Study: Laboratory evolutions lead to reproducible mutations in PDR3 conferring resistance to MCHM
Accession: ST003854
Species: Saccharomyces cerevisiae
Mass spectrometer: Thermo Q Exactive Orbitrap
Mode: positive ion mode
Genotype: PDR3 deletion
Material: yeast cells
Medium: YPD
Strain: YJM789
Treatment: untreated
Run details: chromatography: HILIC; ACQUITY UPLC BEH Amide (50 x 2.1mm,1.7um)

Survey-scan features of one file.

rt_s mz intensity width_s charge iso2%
78 61.041 4.4e7 4 1 -
78 130.098 3.9e7 7 1 -
78 74.097 3.2e7 8 1 -
78 231.171 4.9e6 6 1 18
80 114.067 4.4e7 4 - -
80 136.062 9.3e6 2 1 -
80 227.125 4.9e6 4 1 -
80 136.048 2.4e6 2 - -
81 268.104 1.9e8 3 1 1
81 118.087 1.8e8 2 - -
81 245.186 3.4e6 3 1 -
81 269.101 2.7e6 3 - -
82 156.042 6.3e6 4 - -
82 64.017 1.9e7 3 - -
83 118.087 6.1e8 4 1 -
83 235.165 4.4e7 3 1 1
83 119.090 3.4e7 5 1 -
83 140.068 2.8e7 3 1 -
83 257.147 2.5e7 3 1 -
83 247.177 2.3e7 4 1 1
83 102.128 8.5e6 5 - -
83 273.121 3.1e6 3 - -
84 83.061 2.5e8 5 1 -
84 231.145 3.2e7 5 1 -
84 231.171 1.4e7 3 1 -
84 86.097 1.2e7 3 - -
84 84.064 1.1e7 12 - -
84 156.042 1.0e7 6 1 8
84 102.067 6.7e6 37 - -
84 215.139 5.2e6 4 1 -
84 111.520 4.2e6 5 - -
85 284.099 1.9e7 3 1 -
85 110.021 5.8e6 10 - -
85 265.155 2.4e6 3 - -
86 136.048 3.7e6 2 1 -
86 130.098 3.9e7 5 1 26
86 162.059 6.9e6 4 - -
86 138.055 5.8e6 3 - -
86 262.098 5.3e6 3 - -
87 132.102 2.1e9 4 1 -
87 166.086 1.0e9 3 1 -
87 114.067 3.1e8 4 1 -
87 120.081 1.6e8 3 1 -
87 133.105 1.4e8 4 1 -
87 227.125 1.1e8 3 1 -
87 115.070 1.4e7 4 - -
87 103.055 4.7e6 3 - -
87 167.084 3.6e6 3 - -
87 115.064 3.5e6 4 - -
87 149.060 3.1e6 3 - -
87 118.066 3.0e6 3 - -
87 190.086 2.9e6 3 - -
87 144.081 2.8e6 4 - -
87 131.050 2.8e6 3 - -
87 228.122 2.5e6 3 - -
87 207.113 2.2e6 4 - -
88 162.113 3.9e7 3 1 -
88 126.022 1.5e7 3 - -
88 173.129 1.5e7 3 1 -
88 217.155 1.1e7 3 1 -
88 257.117 5.9e6 3 - -
89 86.097 9.0e7 5 1 -
89 132.106 6.3e6 5 - -
89 302.208 4.3e6 2 - -
90 205.097 9.1e7 2 1 -
90 229.155 6.1e7 3 1 -
90 188.071 2.5e7 2 1 -
90 152.022 1.9e7 6 1 7
90 64.017 1.8e7 10 - -
90 263.139 3.3e6 2 - -
90 79.990 2.5e7 2 - -
90 203.139 1.5e7 3 1 -
90 230.114 6.9e6 2 - -
90 213.124 4.7e6 2 - -
90 72.081 4.5e6 3 - -
91 116.071 3.8e8 3 1 -
91 150.059 1.8e8 3 1 5
91 83.061 1.5e8 5 - -
91 117.074 2.1e7 3 1 10
91 133.032 1.7e7 3 - -
91 70.066 1.6e7 3 - -
91 158.093 1.0e7 3 - -
91 176.092 3.5e6 3 - -
91 104.053 2.8e6 3 - -
92 118.087 6.1e8 3 1 -
92 119.090 3.4e7 3 1 -
92 146.093 6.7e6 3 - -
92 159.113 5.6e6 3 - -
92 225.970 3.4e6 3 - -
92 288.192 2.9e6 5 1 -
92 73.085 2.8e6 3 - -
92 191.983 2.5e6 3 - -
93 122.925 1.9e7 3 1 10
93 130.087 1.7e7 3 1 -
93 162.076 1.1e7 3 - -
93 215.139 7.9e6 3 - -
93 132.113 5.5e6 3 - -
93 193.998 3.5e6 3 - -
93 221.092 3.4e6 3 1 -
93 187.108 2.7e6 3 - -
94 79.990 1.2e8 6 1 9
94 60.056 3.1e6 2 - -
94 111.045 2.4e6 2 - -
95 189.124 8.2e7 3 1 -
95 265.035 9.8e6 3 1 14
95 223.108 8.4e6 3 1 -
95 150.078 7.6e6 3 - -
95 274.176 5.6e6 3 - -
95 348.997 4.0e6 3 - -
95 116.082 2.4e6 5 - -
95 290.847 1.6e7 6 1 28
95 206.886 1.5e7 6 1 22
95 124.923 3.7e6 6 - -
95 374.809 3.4e6 6 1 36
95 458.770 3.0e6 6 - -
95 143.118 2.4e6 4 - -
97 182.081 8.5e7 3 1 -
97 257.993 1.1e7 3 1 14
97 165.055 6.7e6 3 - -
97 136.076 6.5e6 3 1 -
98 270.193 3.6e6 4 1 -
98 129.066 2.4e6 3 - -
99 61.041 2.1e7 6 - -
99 104.071 1.5e7 4 1 -
99 81.989 9.5e6 4 - -
99 64.017 7.1e6 6 - -
99 233.150 4.3e6 6 1 -
99 175.108 6.7e7 3 1 -
99 90.054 7.4e6 5 - -
99 260.161 7.0e6 3 1 -
99 261.145 6.4e6 3 1 -
99 173.092 4.7e6 2 - -
99 251.020 4.1e6 3 - -
99 129.103 4.0e6 4 - -
99 272.161 3.6e6 3 - -
99 242.187 3.4e6 3 1 -
99 74.097 3.0e6 10 - -
99 539.319 2.2e6 3 1 -
100 219.134 8.7e6 6 1 -
100 102.128 5.6e6 12 - -
101 83.061 1.4e8 10 - -
101 132.066 2.9e7 2 1 -
101 145.109 1.7e7 3 - -
101 131.118 4.3e6 2 - -
101 114.055 3.5e6 3 - -
101 304.177 2.7e6 3 - -
102 90.056 6.2e8 3 1 -
102 61.041 2.5e7 5 - -
102 131.082 1.7e7 3 1 -
102 247.129 7.3e6 6 1 -
102 213.077 7.1e6 3 - -
102 116.071 3.4e6 4 - -
102 217.119 3.3e6 3 - -
102 525.304 3.2e6 2 - -
102 91.053 2.5e6 3 - -
103 235.119 1.9e7 3 1 -
103 256.177 1.9e7 3 1 -
103 187.108 8.7e6 3 1 -
103 304.151 4.9e6 3 1 -
103 246.145 7.5e6 4 1 -
103 343.198 5.0e6 3 1 -
103 257.101 2.9e6 4 1 -
104 254.161 9.4e7 3 1 1
104 134.019 5.1e6 3 - -
104 106.046 3.4e6 3 1 -
105 226.952 1.1e7 3 - -
105 90.977 1.1e7 3 - -
105 217.130 4.0e6 4 1 -
105 132.003 3.7e6 4 - -
105 294.939 2.8e6 3 - -
105 318.166 2.2e6 4 - -
106 162.076 1.0e7 3 - -
106 76.040 9.5e6 3 - -
106 205.119 5.4e6 6 1 -
106 161.092 4.3e6 4 - -
106 233.113 4.0e6 3 1 -
106 239.103 3.8e6 2 - -
106 228.171 3.2e6 3 - -
106 317.182 2.6e6 3 - -
107 64.017 1.3e8 6 1 -
107 226.155 2.7e7 3 1 -
107 173.092 1.3e7 3 1 -
107 189.124 1.1e7 4 1 -
107 164.030 1.1e7 3 - -
107 74.061 7.0e6 2 1 -
107 211.106 5.2e6 2 - -
107 232.129 3.7e6 4 - -
107 120.066 3.1e8 5 1 1
107 115.087 5.4e7 3 1 -
107 192.025 2.0e7 3 1 -
107 121.069 1.4e7 5 1 -
107 117.066 8.6e6 3 1 -
107 361.060 4.9e6 2 - -
107 70.066 2.4e6 3 - -
107 233.104 2.2e6 3 - -
108 102.056 2.2e7 4 1 -
108 84.045 1.3e7 2 1 -
108 56.050 2.7e6 5 - -
109 148.061 9.4e8 5 1 1
109 130.050 1.3e8 5 1 -
109 76.040 8.9e7 5 1 1
109 149.064 5.6e7 5 1 1
109 171.077 9.2e6 5 1 -
109 276.156 6.6e6 4 1 -
109 203.103 3.6e6 3 - -
109 400.219 3.0e6 5 1 -
109 101.072 2.9e6 14 - -
110 147.077 2.0e8 3 1 1
110 61.040 3.5e7 9 - -
110 175.108 5.9e6 5 1 -
110 129.066 2.8e6 3 - -
111 134.045 2.5e8 5 1 1
111 255.098 4.2e7 3 1 -
111 290.135 3.0e7 4 1 1
111 123.056 1.4e7 3 1 -
111 135.048 1.2e7 5 1 -
111 88.040 6.7e6 4 - -
111 191.103 5.0e6 3 - -
111 102.128 4.2e6 3 - -
111 116.035 3.8e6 5 - -
111 74.024 3.2e6 5 - -
111 175.072 2.8e6 5 - -
111 312.117 2.6e6 3 - -
111 614.352 2.4e6 3 - -
111 83.061 2.2e8 11 - -
111 308.091 1.3e8 3 1 4
111 330.073 7.8e6 3 - -
111 199.108 2.6e6 3 - -
112 228.146 6.5e7 4 1 -
112 118.087 9.1e6 15 - -
112 246.145 3.5e6 4 - -
112 320.172 3.2e6 3 - -
113 244.129 9.6e6 3 1 -
113 189.087 9.3e6 3 1 -
113 102.128 4.8e6 4 - -
113 472.241 3.3e6 3 - -
114 83.061 1.9e8 3 - -
114 218.114 1.8e7 3 1 -
114 209.104 1.6e7 3 1 -
114 315.167 9.6e6 3 1 -
114 244.093 6.2e6 4 1 -
114 219.098 5.9e6 3 1 -
114 203.103 2.5e6 3 - -
115 147.077 2.6e8 4 1 1
115 106.050 1.9e8 2 1 1
115 130.050 1.0e8 4 1 1
115 200.140 2.1e7 3 1 -
115 191.103 4.6e6 3 - -
115 232.130 2.6e6 3 - -
115 166.054 4.6e7 3 1 4
115 60.045 1.6e7 6 1 -
115 88.040 6.6e6 4 1 -
115 292.166 2.5e6 3 - -
116 270.156 1.1e7 3 1 -
116 218.125 8.4e6 4 1 -
116 230.114 4.1e6 3 1 -
117 177.087 1.1e7 3 - -
117 556.310 3.7e6 3 1 -
117 306.049 3.1e6 3 - -
117 578.292 2.3e6 3 1 -
118 133.061 2.3e8 4 1 1
118 359.193 9.0e6 3 1 -
118 262.104 6.1e6 3 1 -
118 205.119 5.1e6 3 - -
118 87.056 4.6e6 4 - -
118 116.035 4.1e6 4 - -
119 214.130 1.2e8 3 1 -
119 61.040 3.8e7 8 - -
119 430.230 4.4e6 3 1 -
119 190.119 3.1e6 4 - -
119 286.151 6.3e6 3 1 -
119 471.233 3.2e6 3 1 -
119 187.072 3.1e6 4 1 -
120 83.061 2.1e8 3 - -
120 258.110 1.5e8 6 1 1
120 205.082 7.1e7 4 1 1
120 195.088 3.8e7 3 1 -
120 280.092 1.4e7 5 1 1
120 216.064 1.0e7 3 1 -
120 248.124 9.4e6 3 1 -
120 249.108 3.8e6 5 1 -
120 204.098 2.9e6 4 - -
120 443.225 2.6e6 4 1 -
121 221.114 3.8e6 4 - -
122 83.061 2.1e8 3 - -
122 176.103 3.6e7 3 1 -
122 186.124 2.0e7 3 1 -
122 177.087 1.2e7 4 1 -
122 159.077 1.1e7 3 1 -
122 258.145 6.2e6 4 1 -
122 258.156 5.3e6 3 1 -
122 522.220 4.3e6 4 1 -
122 272.136 3.0e6 3 - -
122 320.109 2.8e6 4 1 -
122 239.114 2.5e6 3 - -
122 277.103 2.2e6 3 - -
123 145.097 7.8e6 3 1 -
123 276.119 1.6e7 4 1 -
123 488.236 7.0e6 4 1 4
124 83.061 2.3e8 5 1 -
124 61.041 4.5e7 10 - -
124 191.067 2.7e7 3 1 -
124 134.045 1.5e7 6 - -
124 105.043 9.1e6 18 - -
124 102.067 6.3e6 68 - -
124 430.194 3.4e6 4 1 -
124 263.088 2.6e6 4 1 -
125 446.225 4.6e6 3 1 4
125 244.130 2.9e6 3 - -
125 218.114 2.9e6 3 - -
126 230.150 3.7e6 4 1 -
127 235.093 5.7e6 6 1 -
127 61.041 4.2e7 3 - -
127 244.141 7.4e6 3 1 -
128 163.072 1.5e7 6 1 -
128 207.098 7.2e6 4 1 -
128 225.099 6.6e6 3 1 -
129 64.017 1.2e7 6 - -
129 248.124 2.5e6 3 - -
130 146.081 4.8e6 10 - -
130 216.135 4.5e6 3 1 -
130 221.077 3.9e6 3 - -
130 234.109 3.6e6 6 1 -
130 271.152 3.0e6 3 1 -
131 204.098 9.8e6 3 1 -
131 275.135 5.7e6 3 1 -
131 343.162 2.4e6 3 - -
131 329.157 4.0e6 3 1 -
131 363.151 2.6e6 3 1 -
132 243.146 3.3e6 3 - -
132 420.173 2.9e6 3 1 -
132 485.236 2.7e6 4 - -
133 190.083 8.9e6 3 1 -
133 292.114 3.1e6 5 1 -
133 307.080 2.5e6 4 2 -
134 83.061 1.9e8 8 - -
134 317.146 7.0e6 4 1 -
134 193.082 3.5e6 3 - -
135 83.061 1.7e8 3 - -
135 61.041 4.6e7 9 - -
135 543.242 2.3e6 4 1 6
136 446.189 4.3e6 3 1 -
137 375.151 2.9e6 3 1 -
139 184.074 4.0e6 12 1 -
139 432.173 3.0e6 4 1 -
139 430.194 2.5e6 4 1 -
140 61.041 4.8e7 3 - -
140 193.068 1.8e7 4 2 -
140 385.129 6.0e6 4 1 -
141 574.247 3.9e6 3 1 5
141 610.284 3.0e6 5 1 7
142 462.183 2.9e6 3 1 -
143 61.041 5.3e7 4 - -
143 390.162 9.4e6 3 1 -
143 277.140 9.9e6 4 1 -
143 139.074 7.8e6 4 - -
143 303.146 3.2e6 3 1 -
144 61.041 5.0e7 3 - -
144 229.130 8.0e6 3 1 -
144 203.151 6.6e6 3 1 -
144 159.587 2.3e6 4 - -
145 575.281 2.4e6 3 2 -
146 110.021 1.5e7 29 - -
147 309.138 1.2e7 4 1 4
147 155.073 5.1e6 3 2 -
147 122.548 3.1e6 16 - -
147 223.989 3.0e6 9 - -
147 169.097 3.0e6 4 - -
147 188.074 2.7e6 4 - -
147 189.160 1.4e7 3 1 -
147 269.161 1.4e7 6 1 -
147 223.075 1.3e7 4 1 4
147 175.144 1.1e7 4 1 -
147 183.611 7.0e6 4 2 -
147 187.144 2.5e6 4 2 -
147 98.985 2.3e6 53 - -
148 133.060 1.6e8 3 - -
148 122.072 3.0e7 3 1 2
148 133.561 2.0e7 3 - -
148 88.064 1.8e7 2 - -
148 153.573 1.3e7 3 2 -
148 180.137 7.8e6 3 2 -
148 134.058 7.2e6 3 - -
148 70.066 2.4e6 3 - -
148 161.129 2.3e6 3 - -
149 156.077 5.0e8 5 1 -
149 265.112 2.3e8 4 1 4
149 144.048 1.1e7 4 1 -
149 110.072 1.0e7 5 1 -
149 255.145 9.3e6 3 1 -
149 260.197 7.2e6 5 1 -
149 151.116 5.9e6 6 2 -
149 157.074 5.3e6 5 - -
149 135.084 4.8e6 3 - -
149 288.203 4.5e6 4 - -
149 145.170 4.2e6 3 - -
149 174.088 4.0e6 3 1 -
149 266.109 2.6e6 5 - -
149 179.129 2.5e6 4 2 -
149 130.086 2.5e6 2 - -
